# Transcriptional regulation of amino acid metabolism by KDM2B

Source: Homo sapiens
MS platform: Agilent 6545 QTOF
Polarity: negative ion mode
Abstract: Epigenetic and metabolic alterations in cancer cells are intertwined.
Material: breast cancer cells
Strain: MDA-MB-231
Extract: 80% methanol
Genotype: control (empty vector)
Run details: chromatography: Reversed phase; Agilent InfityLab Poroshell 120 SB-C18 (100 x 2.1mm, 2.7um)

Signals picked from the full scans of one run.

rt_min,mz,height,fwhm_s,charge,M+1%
17.28,403.0019,3.5e4,10,-,-
17.30,297.2431,2.0e5,5,1,24
17.30,540.3317,5.4e4,5,1,26
17.36,300.2624,3.8e4,4,-,-
17.37,339.2150,8.3e4,4,1,18
17.37,288.0346,4.7e4,7,-,-
17.37,317.2337,3.7e4,4,-,-
17.37,441.2521,7.5e4,6,1,34
17.38,421.2276,1.0e5,6,1,25
17.38,327.2538,8.6e4,4,1,19
17.39,175.0195,2.8e5,8,-,-
17.40,180.9880,5.5e4,6,-,-
17.40,383.3172,4.3e4,7,-,-
17.42,465.2892,4.5e4,6,-,-
17.46,297.2432,3.0e5,5,1,22
17.46,343.2491,4.3e4,3,-,-
17.49,299.2594,2.2e5,4,1,17
17.49,283.2278,1.6e5,4,1,20
17.49,485.2786,4.0e4,7,-,-
17.49,451.3070,5.5e4,4,-,-
17.51,323.1902,1.2e5,6,1,22
17.55,540.3323,1.1e5,5,1,36
17.57,146.0302,4.5e4,18,-,-
17.58,417.0172,3.9e4,9,-,-
17.61,288.0770,4.8e4,16,-,-
17.63,451.0025,4.2e4,21,-,-
17.64,312.2544,5.6e4,3,-,-
17.64,433.3339,4.3e4,7,1,31
17.65,299.2594,2.2e5,4,1,19
17.65,285.2071,1.4e5,4,1,20
17.66,343.2490,4.1e4,4,-,-
17.67,613.4289,4.5e4,12,-,-
17.67,331.0459,4.3e4,11,-,-
17.73,331.0224,4.2e4,5,-,-
17.73,429.0361,3.7e4,27,-,-
17.74,303.0557,4.6e4,6,-,-
17.76,128.9955,5.2e4,23,-,-
17.76,335.1897,3.8e4,9,-,-
17.77,341.2702,7.9e4,3,-,-
17.77,333.0806,5.7e4,6,-,-
17.79,288.0343,3.8e4,5,-,-
17.79,102.9553,1.1e5,140,-,-
17.80,367.2162,6.5e4,8,1,26
17.81,638.5935,9.8e4,53,-,-
17.81,495.3183,5.8e4,81,-,-
17.81,413.0247,4.3e4,40,-,-
17.81,188.9323,4.2e4,32,-,-
17.84,637.5883,2.2e5,53,-,-
17.84,469.0290,5.7e4,158,-,-
17.84,571.4189,5.2e4,28,1,47
17.85,473.2825,3.3e5,16,1,34
17.87,391.2524,7.3e4,61,-,-
17.88,613.4293,5.0e4,10,-,-
17.89,164.8350,6.8e4,123,-,-
17.89,333.0178,5.7e4,8,-,-
17.89,804.5780,5.3e4,57,-,-
17.90,400.3430,4.8e4,5,-,-
17.90,479.0331,4.1e4,45,-,-
17.91,365.2303,3.6e4,3,-,-
17.92,418.3443,6.9e4,69,-,-
17.92,451.0383,5.2e4,20,-,-
17.93,417.0169,4.1e4,9,-,-
17.93,467.0145,3.8e4,63,-,-
17.93,397.0299,3.6e4,18,-,-
17.95,627.5612,3.9e4,39,-,-
17.95,449.0240,3.5e4,6,-,-
17.96,547.0209,4.0e4,87,-,-
17.96,587.4318,3.8e4,55,-,-
17.98,327.1795,1.2e5,13,-,-
17.98,173.0229,8.0e4,12,-,-
17.98,417.0009,3.7e4,9,-,-
17.98,417.3414,2.1e5,76,-,-
17.98,571.4971,7.9e4,13,1,38
17.98,393.1717,7.1e4,14,-,-
17.98,509.3343,4.5e4,61,-,-
17.98,146.0302,4.5e4,32,-,-
18.00,582.5300,2.2e5,23,1,25
18.00,525.3573,7.9e4,55,1,36
18.00,553.4949,5.6e4,14,1,45
18.00,613.4288,5.6e4,6,-,-
18.00,403.0018,3.9e4,18,-,-
18.00,629.4447,3.7e4,48,-,-
18.02,331.0222,4.2e4,25,-,-
18.02,295.0603,3.8e4,13,-,-
18.03,489.3626,8.5e4,36,1,40
18.03,411.2427,4.0e4,5,-,-
18.04,401.3095,5.3e4,49,-,-
18.04,627.3785,4.8e4,28,-,-
18.04,367.2644,4.2e4,4,1,40
18.05,615.4263,4.6e4,55,-,-
18.05,381.3372,3.8e4,6,-,-
18.05,395.0139,3.9e4,46,-,-
18.06,385.3145,1.0e5,42,-,-
18.06,399.2756,9.0e4,5,1,31
18.06,538.3854,5.2e4,47,-,-
18.06,223.8484,3.5e4,88,-,-
18.08,269.2124,4.1e4,19,-,-
18.09,285.2436,1.8e5,4,1,18
18.09,180.9880,6.3e4,4,-,-
18.09,303.0076,4.1e4,12,-,-
18.10,435.2111,1.3e5,9,1,31
18.10,207.0177,7.0e4,6,-,-
18.10,451.0384,4.9e4,6,-,-
18.11,365.0238,4.8e4,162,-,-
18.11,188.9322,3.5e4,4,-,-
18.13,411.0088,3.8e4,35,-,-
18.15,397.0300,4.0e4,8,-,-
18.16,537.3862,1.5e5,65,-,-
18.16,355.2858,5.9e4,4,-,-
18.16,192.9283,5.7e4,135,-,-
18.16,357.2647,3.5e4,6,-,-
18.18,431.3192,7.4e4,111,-,-
18.18,440.9986,5.5e4,109,-,-
18.18,201.0220,5.0e4,29,-,-
18.18,457.0308,3.7e4,33,-,-
18.18,116.9987,1.2e5,5,-,-
18.18,631.4403,4.2e4,62,1,50
18.20,443.0154,3.5e4,123,-,-
18.21,303.0559,4.0e4,8,-,-
18.21,331.0463,3.7e4,4,-,-
18.23,367.2462,5.6e4,4,-,-
18.23,307.1949,4.4e4,10,-,-
18.23,405.2838,3.7e4,3,-,-
18.23,379.0014,3.6e4,155,-,-
18.24,337.0290,8.2e4,153,-,-
18.24,630.4418,5.7e4,29,-,-
18.26,429.0361,3.5e4,28,-,-
18.29,571.4186,7.2e4,19,1,42
18.29,405.2654,5.0e4,3,-,-
18.29,611.4346,3.9e4,9,-,-
18.30,501.4149,1.6e5,28,1,36
18.30,491.3867,1.1e5,8,1,34
18.30,613.4290,7.7e4,12,-,-
18.30,599.5299,7.3e4,21,-,-
18.30,612.4320,7.2e4,19,-,-
18.30,301.0120,6.3e4,96,-,-
18.30,656.4386,5.2e4,12,-,-
18.30,415.0211,5.2e4,89,-,-
18.30,303.0077,4.1e4,6,-,-
18.30,393.0182,4.0e4,84,-,-
18.31,337.2051,3.0e5,8,1,22
18.31,117.0179,1.3e5,8,-,-
18.31,228.9897,4.2e4,80,-,-
18.31,657.4367,4.2e4,17,1,52
18.31,487.2870,4.0e4,7,-,-
18.31,330.2731,3.7e4,7,-,-
18.31,472.3121,3.6e4,6,-,-
18.32,429.1943,7.1e4,8,1,27
18.32,443.2802,6.7e4,6,1,29
18.32,570.4229,5.7e4,45,-,-
18.32,585.4356,5.6e4,30,-,-
18.32,351.2520,5.1e4,8,-,-
18.32,614.4302,5.0e4,59,-,-
18.32,451.0383,4.9e4,11,-,-
18.32,442.2843,4.8e4,6,-,-
18.32,483.0081,4.6e4,120,-,-
18.32,586.4364,4.1e4,53,-,-
18.32,345.2817,1.0e5,8,1,23
18.32,500.4190,4.4e4,18,-,-
18.32,413.2219,4.4e4,7,1,32
18.32,551.0330,4.3e4,37,-,-
18.32,459.2924,4.1e4,4,-,-
18.32,486.2915,3.8e4,6,-,-
18.32,495.0283,3.6e4,47,-,-
18.33,329.2694,1.1e5,7,-,-
18.33,308.0429,7.6e4,69,-,-
18.33,371.0149,4.3e4,244,-,-
18.33,435.0077,4.2e4,200,-,-
18.34,349.0126,5.6e4,49,-,-
18.34,315.0274,4.3e4,74,-,-
18.34,397.0299,3.8e4,15,-,-
18.35,115.9193,5.3e4,9,-,-
18.35,463.0224,4.3e4,102,-,-
18.35,445.0314,3.6e4,18,-,-
18.36,173.0231,1.1e5,4,-,-
18.37,449.0060,4.3e4,48,-,-
18.37,501.0368,4.1e4,124,-,-
18.38,323.0138,1.3e5,284,-,-
18.39,419.0324,5.7e4,134,-,-
18.39,253.0101,4.3e4,74,-,-
18.42,433.3336,4.8e4,5,-,-
18.43,144.9907,1.3e5,95,-,-
18.43,355.0200,1.1e5,170,-,-
18.43,408.9921,4.9e4,89,-,-
18.43,385.0110,4.5e4,93,-,-
18.43,283.0004,4.5e4,82,-,-
18.43,324.9925,3.6e4,33,-,-
18.44,399.0091,6.7e4,85,-,-
18.44,447.0271,5.0e4,169,-,-
18.47,278.0512,1.4e5,93,-,-
18.47,437.0231,7.8e4,121,-,-
18.47,164.9263,6.0e4,15,-,-
18.48,241.0104,2.1e5,191,-,-
18.48,351.0088,8.4e4,136,-,-
18.49,307.1943,3.2e5,10,1,18
18.49,192.9280,6.5e4,10,-,-
18.50,473.0043,5.2e4,144,-,-
18.50,451.0026,4.5e4,12,-,-
18.50,513.0181,4.2e4,49,-,-
18.51,353.0042,4.8e4,123,-,-
